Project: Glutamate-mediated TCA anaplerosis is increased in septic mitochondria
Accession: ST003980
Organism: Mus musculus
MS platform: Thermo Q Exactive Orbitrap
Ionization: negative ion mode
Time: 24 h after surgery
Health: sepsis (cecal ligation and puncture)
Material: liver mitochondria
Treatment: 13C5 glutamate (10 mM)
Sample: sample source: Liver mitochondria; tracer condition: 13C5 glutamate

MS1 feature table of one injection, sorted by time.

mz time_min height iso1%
179.014 1.67 4.1e5 -
683.159 1.67 2.3e5 -
180.060 1.67 2.1e5 -
896.301 1.67 1.9e5 -
119.035 1.68 8.0e5 10
145.062 1.68 3.1e5 -
429.156 1.68 2.3e5 -
101.025 1.69 1.3e6 -
515.127 1.69 2.1e5 -
401.109 1.69 2.0e5 -
134.047 1.70 5.7e5 -
99.146 1.70 2.7e5 -
129.019 1.70 2.3e5 -
111.009 1.70 2.2e5 -
341.076 1.70 1.9e5 -
765.226 1.71 8.2e5 -
89.024 1.72 1.4e6 -
87.045 1.72 7.2e5 -
75.916 1.72 6.6e5 -
559.237 1.72 5.1e5 -
99.009 1.72 3.6e5 -
85.030 1.72 2.6e5 -
75.009 1.73 9.8e5 -
79.957 1.73 7.4e5 -
71.013 1.73 3.7e5 -
550.165 1.74 9.0e5 22
832.273 1.74 2.3e5 -
79.957 1.75 7.8e5 -
766.230 1.75 3.1e5 -
341.100 1.76 2.1e6 -
89.024 1.76 1.2e6 -
101.025 1.76 1.0e6 -
121.030 1.76 7.2e5 -
115.040 1.76 4.4e5 -
179.015 1.77 7.4e5 -
122.025 1.78 5.4e5 -
71.014 1.79 3.6e5 -
683.265 1.79 2.9e5 -
914.274 1.79 2.7e5 40
400.093 1.80 8.3e5 -
89.025 1.80 7.9e5 -
522.184 1.80 5.1e5 -
119.035 1.80 4.0e5 -
113.025 1.80 3.8e5 -
425.087 1.80 2.6e5 -
71.014 1.80 2.4e5 -
490.161 1.81 9.5e5 29
178.958 1.81 5.1e5 -
342.104 1.81 2.0e5 -
179.015 1.84 1.5e6 -
79.957 1.84 1.1e6 -
179.057 1.84 6.7e5 -
632.185 1.84 3.3e5 32
105.038 1.85 4.7e5 -
423.113 1.85 4.6e5 23
208.060 1.86 1.2e6 -
102.976 1.86 7.3e5 -
113.025 1.86 3.1e5 -
79.957 1.86 1.0e6 -
417.138 1.86 7.8e5 16
328.066 1.86 2.0e5 -
212.076 1.87 4.9e6 -
221.025 1.87 3.3e6 7
181.010 1.87 2.8e6 5
116.072 1.87 4.6e5 -
179.015 1.88 2.3e6 -
178.958 1.88 1.6e6 -
134.048 1.88 7.4e5 6
263.036 1.88 6.1e5 -
102.976 1.89 1.8e6 -
75.009 1.89 9.7e5 -
142.991 1.89 5.3e5 -
140.995 1.89 4.3e5 -
166.995 1.89 4.1e5 -
192.974 1.89 2.8e5 -
781.234 1.89 2.1e5 35
208.061 1.90 7.0e5 -
267.147 1.93 3.7e5 17
89.025 1.94 5.9e5 -
221.025 1.95 2.8e6 -
207.010 1.99 5.8e5 -
258.988 1.99 2.0e5 -
483.135 2.03 8.1e5 -
75.917 2.03 2.4e5 -
89.025 2.05 5.9e5 -
203.104 2.06 3.8e5 -
139.000 2.06 3.3e5 -
114.056 2.07 6.4e5 -
179.015 2.08 2.4e6 -
208.060 2.08 5.3e5 -
164.999 2.08 3.2e5 -
157.124 2.08 2.6e5 -
256.992 2.09 2.7e5 -
683.225 2.13 3.0e6 28
221.025 2.16 2.7e6 -
148.044 2.16 6.3e5 8
249.979 2.16 3.1e5 -
291.990 2.16 2.1e5 -
208.071 2.17 5.0e5 -
219.081 2.17 2.6e5 -
141.017 2.25 2.8e6 -
121.030 2.25 8.4e5 -
89.025 2.25 5.9e5 -
208.061 2.25 4.1e5 -
244.131 2.25 3.7e5 -
258.147 2.25 3.7e5 -
141.017 2.31 2.9e6 -
130.088 2.36 3.7e6 -
173.094 2.44 4.0e5 -
208.060 2.44 3.6e5 -
251.104 2.47 2.2e5 -
208.071 2.48 3.0e5 -
208.061 2.49 3.8e5 -
221.025 2.53 1.4e6 -
472.205 2.53 4.4e5 -
141.017 2.60 2.8e6 -
208.061 2.71 2.9e5 -
180.067 2.73 1.8e6 10
141.017 2.74 2.9e6 -
208.071 2.74 2.9e5 -
452.136 2.78 7.6e5 17
208.060 2.79 3.2e5 -
243.063 2.80 3.8e5 -
141.017 2.82 3.0e6 -
187.109 2.87 1.5e6 -
212.091 2.87 7.2e5 -
361.142 2.87 2.1e5 -
141.017 2.97 3.6e6 -
217.120 2.97 1.4e6 11
156.013 2.97 7.8e5 7
173.094 2.97 3.6e5 8
208.060 2.97 3.3e5 -
151.026 2.97 2.4e5 -
208.071 2.97 2.4e5 -
231.136 2.97 2.4e5 -
244.131 3.06 3.4e5 11
141.017 3.07 4.0e6 -
159.103 3.07 1.1e6 -
127.015 3.07 8.9e5 -
122.025 3.07 8.2e5 -
94.030 3.07 8.0e5 -
146.025 3.07 4.9e5 -
136.041 3.07 4.1e5 -
162.020 3.07 3.9e5 -
118.030 3.07 3.1e5 -
208.061 3.07 2.8e5 -
163.004 3.07 1.9e5 -
203.104 3.07 1.9e5 12
141.017 3.25 3.8e6 -
217.004 3.25 1.1e6 7
219.081 3.25 3.6e5 6
232.976 3.25 2.6e5 -
214.182 3.25 2.6e5 -
208.071 3.25 2.5e5 -
89.025 3.33 6.2e5 -
141.017 3.35 4.1e6 -
99.009 3.35 2.6e5 -
208.061 3.36 3.2e5 -
235.077 3.41 2.0e5 -
217.004 3.47 1.1e6 -
156.103 3.47 9.6e5 -
99.009 3.47 2.6e5 -
116.929 3.47 2.4e5 -
202.988 3.48 2.0e5 -
141.017 3.55 4.3e6 4
322.188 3.55 2.3e5 -
209.071 3.61 2.8e6 5
127.002 3.61 7.7e5 -
244.131 3.61 6.6e5 12
99.009 3.61 2.9e5 -
121.030 3.62 9.3e5 -
87.045 3.62 8.2e5 -
201.026 3.62 4.3e5 6
372.072 3.63 2.3e5 -
79.957 3.64 1.4e6 -
276.053 3.64 4.7e5 -
79.957 3.66 4.0e6 -
209.063 3.66 2.3e6 10
102.976 3.67 2.1e6 -
328.066 3.68 2.3e5 -
127.015 3.70 5.8e5 -
114.056 3.70 5.7e5 -
93.973 3.71 2.4e5 -
148.041 3.72 8.8e5 -
156.013 3.74 6.2e5 -
94.030 3.74 5.8e5 -
208.143 3.74 2.3e5 -
121.030 3.75 6.9e5 -
93.973 3.75 3.9e5 -
208.094 3.75 2.1e5 -
208.057 3.76 9.0e5 -
101.025 3.76 6.5e5 -
134.047 3.76 5.0e5 -
127.015 3.76 5.9e5 -
89.025 3.76 5.6e5 -
103.040 3.76 4.8e5 -
208.060 3.77 4.7e6 -
208.059 3.77 1.6e6 -
440.124 3.77 6.5e5 -
292.042 3.77 4.3e5 -
207.986 3.80 4.2e5 -
210.069 3.81 4.7e6 6
141.017 3.81 1.1e6 -
208.054 3.82 4.8e5 -
208.049 3.82 2.7e5 -
208.044 3.83 2.2e5 -
208.050 3.84 4.5e5 -
207.985 3.84 4.2e5 -
80.965 3.84 1.9e5 -
307.991 3.85 4.3e5 16
208.944 3.85 4.2e5 -
417.124 3.86 3.3e5 -
81.953 3.86 2.7e5 -
206.050 3.87 6.2e5 -
211.072 3.87 5.1e5 -
208.108 3.87 1.9e5 -
121.030 3.88 6.6e5 -
93.973 3.88 4.9e5 -
208.040 3.88 3.5e5 -
81.953 3.89 2.6e5 -
207.193 3.90 5.2e5 -
208.091 3.90 3.8e5 -
93.972 3.91 3.9e5 -
208.036 3.91 2.8e5 -
207.659 3.91 2.3e5 -
208.474 3.91 2.1e5 -
210.064 3.92 5.6e5 -
417.133 3.92 3.9e5 -
208.084 3.93 2.8e5 -
238.040 3.93 2.3e5 -
420.137 3.94 5.8e5 -
208.021 3.94 2.3e5 -
208.104 3.94 2.0e5 -
159.103 3.96 7.0e5 -
207.194 3.96 5.7e5 -
93.972 3.97 5.2e5 -
548.286 3.97 2.8e5 26
211.058 3.97 1.9e5 -
419.134 3.98 3.6e6 -
546.290 3.98 2.5e6 -
224.060 3.98 1.9e5 -
419.143 3.99 7.0e5 -
93.972 4.00 5.4e5 -
441.116 4.00 4.3e5 -
547.294 4.02 6.6e5 -
206.050 4.03 6.9e5 -
222.045 4.03 5.5e5 -
208.074 4.04 2.1e6 5
417.127 4.04 4.5e5 -
122.025 4.05 6.2e5 -
417.124 4.05 3.0e5 -
208.075 4.06 1.4e6 -
140.108 4.06 7.6e5 -
156.013 4.06 7.5e5 10
127.015 4.06 6.5e5 -
114.056 4.06 5.7e5 10
87.045 4.09 9.5e5 -
159.103 4.09 7.5e5 -
103.040 4.09 5.5e5 -
93.973 4.09 3.5e5 -
208.090 4.10 3.3e5 -
439.120 4.12 4.3e6 -
208.039 4.12 3.3e5 -
208.146 4.12 3.0e5 -
366.055 4.12 2.2e5 -
224.061 4.12 1.9e5 -
93.973 4.13 3.1e5 -
101.025 4.14 5.3e5 -
89.025 4.14 4.8e5 -
102.976 4.15 1.4e6 -
87.045 4.15 8.6e5 -
210.072 4.15 8.4e5 -
114.056 4.15 6.1e5 -
148.041 4.16 1.0e6 -
151.063 4.17 3.0e5 -
114.056 4.19 6.4e5 -
127.015 4.19 6.3e5 -
618.347 4.19 3.4e5 -
93.973 4.19 2.0e5 -
476.147 4.20 2.0e5 -
151.063 4.20 8.0e5 -
426.193 4.20 5.5e5 13
670.173 4.20 3.5e5 29
141.017 4.23 3.5e6 -
276.053 4.23 7.7e5 9
467.220 4.23 3.0e5 21
290.069 4.24 3.1e6 10
267.074 4.24 5.2e5 15
226.055 4.24 3.3e5 -
372.072 4.24 3.2e5 14
208.061 4.25 9.8e5 -
360.136 4.25 2.1e5 -
301.131 4.25 1.9e5 18
266.024 4.26 2.0e5 -
151.063 4.27 3.2e6 -
217.120 4.27 2.1e6 10
133.052 4.27 5.5e5 -
202.988 4.27 2.0e5 -
201.125 4.30 3.0e5 -
156.103 4.31 1.2e6 -
217.004 4.31 1.1e6 -
148.041 4.31 1.1e6 -
127.002 4.31 9.0e5 -
187.109 4.31 5.2e5 9
401.131 4.31 4.8e5 -
201.026 4.31 3.9e5 -
116.929 4.31 2.6e5 -
223.021 4.35 3.3e5 -
267.099 4.39 4.7e5 15
382.118 4.41 5.1e5 9
141.017 4.42 4.7e6 5
133.052 4.42 2.7e6 -
159.103 4.42 1.0e6 -
121.030 4.42 8.7e5 -
122.025 4.42 8.0e5 -
103.040 4.42 7.4e5 -
134.047 4.42 6.9e5 -
99.009 4.42 2.7e5 -
113.025 4.42 2.2e5 -
133.052 4.47 3.1e6 -
255.048 4.47 4.9e5 -
133.052 4.51 3.7e6 -
99.009 4.55 2.8e5 -
133.052 4.57 4.7e6 -
258.147 4.58 1.4e6 12
106.070 4.66 2.4e6 -
249.032 4.67 2.1e5 -
94.030 4.68 7.3e5 -
101.025 4.68 6.8e5 -
233.066 4.76 7.0e5 -
369.079 4.77 4.8e5 -
282.085 4.77 2.3e5 -
164.072 4.80 8.9e5 -
106.070 4.88 3.2e6 -
106.070 4.90 3.5e6 -
99.009 4.90 2.2e5 -
308.126 4.93 2.8e5 16
249.092 4.96 7.4e5 10
521.150 4.96 2.7e5 -
219.082 5.02 4.3e5 -
151.060 5.03 4.4e5 -
156.013 5.04 8.2e5 -
267.099 5.04 3.2e5 13
347.097 5.05 1.5e6 -
141.017 5.08 2.5e6 -
146.025 5.08 4.8e5 -
237.089 5.08 3.1e5 13
156.103 5.12 1.3e6 -
214.071 5.12 3.6e5 -
281.115 5.14 8.2e5 12
219.082 5.14 5.2e5 -
251.105 5.15 3.9e5 15
405.188 5.16 2.7e5 -
169.099 5.17 2.0e5 -
148.041 5.18 1.0e6 -
114.056 5.19 7.6e5 -
102.976 5.21 5.0e5 -
119.035 5.21 2.1e5 -
187.109 5.23 3.4e6 9
143.119 5.32 2.3e5 -
159.103 5.36 7.4e5 -
148.041 5.37 7.9e5 -
258.147 5.39 1.2e6 14
159.103 5.39 8.0e5 -
181.010 5.39 3.0e5 -
300.194 5.39 2.1e5 20
217.120 5.40 1.8e6 11
99.009 5.40 2.5e5 -
119.035 5.42 1.9e5 -
528.186 5.43 2.0e5 -
221.025 5.43 2.0e5 -
208.065 5.44 2.1e6 -
159.103 5.44 9.0e5 -
101.025 5.44 6.8e5 -
153.067 5.46 9.5e5 -
119.035 5.49 2.0e5 -
208.065 5.50 4.7e6 -
493.180 5.50 8.4e5 12
341.110 5.50 6.1e5 12
550.183 5.50 2.3e5 -
150.060 5.51 3.9e6 -
94.030 5.53 6.8e5 -
208.065 5.57 2.3e6 -
164.072 5.58 4.9e6 -
330.095 5.59 2.5e5 15
147.046 5.60 3.2e5 12
165.075 5.61 5.3e5 6
203.068 5.62 1.2e6 8
208.085 5.63 1.1e6 3
159.103 5.65 8.6e5 -
173.045 5.67 2.6e6 -
341.089 5.71 2.3e5 -
244.131 5.72 1.3e6 11
153.067 5.72 9.2e5 -
189.052 5.72 4.1e5 -
94.030 5.74 7.2e5 -
208.065 5.76 1.4e6 -
75.009 5.77 9.3e5 -
151.066 5.77 7.3e5 -
160.062 5.77 2.3e5 -
